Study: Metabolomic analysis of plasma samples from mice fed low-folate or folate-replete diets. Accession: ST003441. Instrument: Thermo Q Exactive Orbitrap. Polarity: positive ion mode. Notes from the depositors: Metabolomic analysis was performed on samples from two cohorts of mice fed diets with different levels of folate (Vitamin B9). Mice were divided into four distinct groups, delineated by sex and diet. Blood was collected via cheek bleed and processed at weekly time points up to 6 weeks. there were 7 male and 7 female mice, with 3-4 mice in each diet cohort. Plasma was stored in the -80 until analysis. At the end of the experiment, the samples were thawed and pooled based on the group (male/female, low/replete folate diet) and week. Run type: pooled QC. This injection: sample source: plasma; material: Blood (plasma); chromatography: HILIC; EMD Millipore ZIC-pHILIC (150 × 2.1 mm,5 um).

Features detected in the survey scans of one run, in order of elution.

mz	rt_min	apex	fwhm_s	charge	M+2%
962.246	8.01	2.5e5	12	-	-
301.083	8.01	2.3e5	13	-	-
251.054	8.01	2.2e5	104	-	-
362.138	8.01	2.1e5	33	-	-
107.620	8.01	1.8e5	21	-	-
927.016	8.01	1.7e5	14	-	-
234.918	8.01	1.6e5	25	-	-
150.058	8.01	1.6e5	11	-	-
212.897	8.01	1.3e5	26	-	-
871.626	8.03	7.8e5	6	-	-
794.027	8.03	7.0e5	12	-	-
972.367	8.03	4.9e5	6	3	-
794.572	8.03	3.7e5	18	-	-
405.199	8.03	2.5e5	54	-	-
290.160	8.03	2.0e5	13	-	-
960.689	8.03	1.9e5	24	-	-
107.595	8.03	1.2e5	17	-	-
315.082	8.05	6.9e5	15	-	-
212.105	8.05	5.8e5	6	-	-
266.111	8.05	4.1e5	17	-	-
972.808	8.05	3.8e5	21	3	-
781.753	8.05	2.4e5	23	-	-
696.895	8.05	1.8e5	6	-	-
172.153	8.05	1.3e5	12	-	-
972.256	8.07	4.5e5	30	1	-
134.081	8.07	3.4e5	21	-	-
129.066	8.07	2.2e5	13	-	-
871.132	8.07	1.7e5	13	-	-
235.080	8.09	7.9e5	49	-	-
445.164	8.09	6.5e5	49	-	-
973.357	8.09	3.8e5	8	-	-
696.785	8.09	2.8e5	19	-	-
895.864	8.09	2.5e5	7	-	-
206.045	8.09	2.4e5	20	-	-
834.816	8.09	2.1e5	20	-	-
166.123	8.09	2.1e5	24	-	-
764.118	8.09	1.9e5	13	-	-
262.128	8.09	1.9e5	14	-	-
927.573	8.09	1.7e5	27	-	-
657.202	8.09	9.8e4	7	-	-
794.390	8.11	4.4e5	33	-	-
873.028	8.11	1.8e5	6	-	-
795.755	8.11	1.7e5	17	-	-
302.071	8.11	1.5e5	11	-	-
307.026	8.11	1.1e5	7	-	-
303.118	8.13	2.0e5	12	-	-
784.258	8.13	1.8e5	24	-	-
853.417	8.13	1.6e5	11	-	-
874.327	8.13	1.5e5	5	-	-
215.103	8.13	1.1e5	15	-	-
414.226	8.15	1.9e5	11	-	-
366.116	8.15	1.9e5	11	-	-
129.102	8.15	1.8e5	12	-	-
130.086	8.17	7.6e5	20	-	-
794.208	8.17	7.0e5	29	-	-
794.116	8.17	6.7e5	13	-	-
112.076	8.17	6.4e5	12	-	-
344.134	8.17	4.2e5	11	-	-
212.081	8.17	3.4e5	20	-	-
385.128	8.17	2.0e5	14	-	-
795.844	8.17	1.6e5	10	-	-
956.354	8.17	1.6e5	10	-	-
192.888	8.17	1.4e5	21	-	-
213.064	8.17	1.3e5	8	-	-
213.123	8.19	3.4e5	124	-	-
966.581	8.19	1.9e5	10	-	-
869.126	8.19	1.2e5	8	-	-
148.097	8.21	7.7e5	14	-	-
834.414	8.21	2.6e5	10	-	-
365.174	8.21	2.0e5	11	-	-
758.742	8.21	2.0e5	11	-	-
973.470	8.21	1.8e5	14	-	-
84.081	8.21	1.7e5	12	-	-
969.584	8.21	1.3e5	6	-	-
154.044	8.21	1.3e5	38	-	-
199.181	8.21	1.3e5	21	-	-
889.533	8.21	1.0e5	7	-	-
874.030	8.23	8.4e5	5	-	-
927.239	8.23	2.4e5	8	-	-
960.246	8.23	1.7e5	15	-	-
173.092	8.25	1.1e6	13	1	-
875.729	8.25	4.3e5	34	-	-
781.377	8.25	2.4e5	7	-	-
210.017	8.25	2.0e5	9	-	-
74.024	8.25	2.0e5	12	-	-
204.009	8.25	1.6e5	11	-	-
870.846	8.25	1.5e5	9	-	-
217.107	8.25	1.4e5	28	-	-
872.428	8.25	1.3e5	8	-	-
123.040	8.27	5.7e5	71	-	-
874.227	8.27	1.8e5	15	-	-
231.124	8.27	1.5e5	38	-	-
377.141	8.27	1.4e5	9	-	-
866.423	8.27	1.3e5	9	-	-
261.144	8.27	1.0e5	11	-	-
172.067	8.29	3.5e5	9	-	-
896.287	8.29	2.4e5	15	-	-
969.472	8.29	2.0e5	8	-	-
975.359	8.29	1.9e5	13	-	-
164.067	8.29	1.8e5	35	-	-
975.136	8.29	1.8e5	13	-	-
84.044	8.29	1.2e5	15	-	-
113.071	8.29	1.1e5	42	-	-
872.227	8.31	2.4e5	13	-	-
781.220	8.31	2.2e5	7	-	-
845.695	8.31	1.6e5	13	-	-
275.104	8.31	1.2e5	25	-	-
365.143	8.31	1.1e5	9	-	-
269.111	8.33	2.5e5	9	-	-
952.126	8.33	1.6e5	7	-	-
343.161	8.33	1.5e5	18	-	-
106.074	8.33	1.5e5	13	-	-
234.981	8.33	1.3e5	6	-	-
212.999	8.35	4.2e5	8	-	-
318.177	8.35	2.0e5	19	-	-
845.789	8.35	1.6e5	19	-	-
360.213	8.35	1.6e5	14	-	-
960.468	8.35	1.5e5	19	-	-
119.090	8.35	1.3e5	38	-	-
106.094	8.35	1.1e5	14	-	-
439.210	8.35	9.9e4	13	-	-
106.057	8.37	5.5e5	19	-	-
209.035	8.37	3.3e5	11	-	-
229.129	8.37	3.2e5	12	-	-
963.584	8.37	2.2e5	12	-	-
520.274	8.37	2.0e5	22	-	-
262.041	8.37	1.9e5	12	-	-
357.092	8.37	1.7e5	12	-	-
988.811	8.39	7.4e5	11	-	-
236.073	8.39	5.5e5	59	-	-
70.065	8.39	5.1e5	20	-	-
989.255	8.39	3.8e5	8	-	-
989.144	8.39	3.4e5	20	-	-
277.089	8.39	3.2e5	11	-	-
207.124	8.39	2.1e5	47	-	-
893.863	8.39	1.5e5	7	-	-
168.008	8.39	1.5e5	8	-	-
395.151	8.39	1.5e5	14	-	-
211.033	8.39	1.4e5	11	-	-
236.082	8.39	1.2e5	15	-	-
168.077	8.41	6.2e5	12	-	-
988.699	8.41	6.1e5	15	-	-
988.588	8.41	5.9e5	16	-	-
348.176	8.41	4.1e5	18	-	-
889.930	8.41	2.9e5	15	-	-
276.144	8.41	2.7e5	12	-	-
169.036	8.41	2.4e5	8	-	-
775.641	8.41	2.1e5	7	-	-
290.269	8.41	1.7e5	45	-	-
302.087	8.41	1.5e5	9	-	-
74.096	8.41	1.2e5	45	-	-
281.030	8.41	1.0e5	8	-	-
247.057	8.42	5.3e5	11	-	-
775.307	8.42	3.4e5	6	-	-
889.831	8.42	3.3e5	18	2	-
889.730	8.42	2.5e5	22	2	-
346.160	8.42	1.7e5	12	-	-
198.112	8.42	1.5e5	23	-	-
203.223	8.42	1.3e5	33	-	-
95.060	8.44	9.7e5	72	-	-
334.139	8.44	6.4e5	12	-	-
106.116	8.44	5.7e5	12	-	-
383.203	8.44	2.6e5	14	-	-
269.040	8.44	1.6e5	9	-	-
809.299	8.44	1.6e5	22	-	-
774.219	8.44	1.5e5	8	-	-
339.077	8.44	1.3e5	8	-	-
989.034	8.46	6.1e5	12	-	-
271.092	8.46	6.0e5	9	-	-
139.050	8.46	5.7e5	11	-	-
988.921	8.46	5.1e5	12	-	-
890.030	8.46	3.9e5	18	-	-
972.030	8.46	3.1e5	11	-	-
875.728	8.46	2.8e5	7	-	-
775.223	8.46	2.4e5	11	-	-
146.165	8.46	2.2e5	33	-	-
181.008	8.46	1.7e5	8	-	-
260.124	8.46	1.7e5	12	-	-
369.351	8.46	1.5e5	48	-	-
991.031	8.46	9.9e4	15	-	-
90.055	8.48	9.9e5	9	-	-
203.015	8.48	7.1e5	13	-	-
181.033	8.48	5.7e5	12	-	-
127.050	8.48	4.2e5	9	-	-
794.208	8.48	3.9e5	11	-	-
203.103	8.48	3.8e5	14	-	-
988.478	8.48	2.6e5	34	-	-
775.473	8.48	2.2e5	27	-	-
794.571	8.48	1.8e5	11	-	-
245.113	8.48	1.6e5	12	-	-
197.007	8.48	1.4e5	11	-	-
721.254	8.48	1.3e5	15	-	-
141.051	8.48	1.1e5	26	-	-
972.918	8.48	1.0e5	7	-	-
262.128	8.50	6.6e5	11	-	-
176.128	8.50	3.6e5	9	-	-
188.103	8.50	3.3e5	11	-	-
361.171	8.50	2.1e5	14	-	-
126.091	8.50	1.8e5	21	-	-
989.369	8.50	1.7e5	21	-	-
